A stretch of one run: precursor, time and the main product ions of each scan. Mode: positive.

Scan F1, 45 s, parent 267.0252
#m/z;abundance
98.975;10000
100.979;511
104.106;511
116.986;1219
124.993;1214
130.999;1237
143.005;732
149.033;511
155.005;873
158.997;1781
161.010;1481
177.010;465
221.029;873
239.047;596

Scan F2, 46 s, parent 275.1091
#m/z;abundance
70.067;640
84.957;1249
95.059;1655
98.974;822
113.071;10000
140.917;609
155.984;924
158.989;843
170.969;589
172.971;650
192.010;670
214.919;1705
216.975;741
232.947;680

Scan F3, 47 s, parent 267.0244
#m/z;abundance
98.976;10000
116.988;720
124.991;1202
131.001;1108
143.001;519
149.009;491
155.003;560
158.997;2081
161.013;1296
169.012;462
179.024;548
184.022;429
221.032;1876
239.045;699

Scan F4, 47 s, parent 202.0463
#m/z;abundance
69.033;938
80.002;2289
89.007;2151
98.013;1632
98.975;10000
99.046;1106
102.016;2686
110.978;2120
111.020;2854
120.027;2830
124.990;1152
129.028;1296
130.998;1571
158.993;1266

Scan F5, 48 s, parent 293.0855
#m/z;abundance
98.975;762
111.021;636
120.026;762
132.025;823
141.029;803
147.031;958
156.038;1450
162.038;846
171.041;1953
184.049;860
193.053;2054
202.059;10000
203.064;797
221.035;725

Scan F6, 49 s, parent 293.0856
#m/z;abundance
111.020;1071
120.023;973
129.029;667
132.027;542
147.032;590
150.039;518
156.036;1973
162.038;750
171.042;1951
184.051;851
193.054;1912
202.060;10000
221.029;853
239.045;547

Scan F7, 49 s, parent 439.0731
#m/z;abundance
192.050;442
202.061;2062
221.033;4858
239.042;3625
257.009;3008
258.015;558
259.007;1078
259.041;619
267.100;464
275.024;801
277.016;459
281.059;774
403.112;10000
404.116;1017

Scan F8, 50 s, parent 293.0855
#m/z;abundance
98.975;1030
111.021;1081
120.025;1158
129.033;673
138.032;670
141.033;1038
147.031;1049
156.036;1947
171.040;1511
184.048;867
193.053;1831
202.061;10000
204.052;604
221.029;888

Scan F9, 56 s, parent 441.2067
#m/z;abundance
95.060;1533
97.026;341
113.071;10000
114.076;508
149.096;767

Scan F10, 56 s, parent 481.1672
#m/z;abundance
81.070;438
95.061;1066
97.027;374
99.082;459
113.071;10000
114.071;580
114.126;570
149.094;343
206.111;411
207.064;1425
251.051;411
268.080;564
269.098;374
481.170;685

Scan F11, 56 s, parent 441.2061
#m/z;abundance
95.059;1013
113.071;10000
114.077;776

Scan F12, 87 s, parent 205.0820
#m/z;abundance
117.061;566
118.065;8066
119.071;898
130.066;789
132.081;2263
142.065;1318
143.073;1920
144.082;2776
145.084;706
146.060;10000
147.066;571
159.092;1743
170.060;1183
188.072;794

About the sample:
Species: Eremophila punicea
Acquired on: micrOTOF-Q II
Material: leaf extract
Phylogenetic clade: h10
Setting: eremean
Data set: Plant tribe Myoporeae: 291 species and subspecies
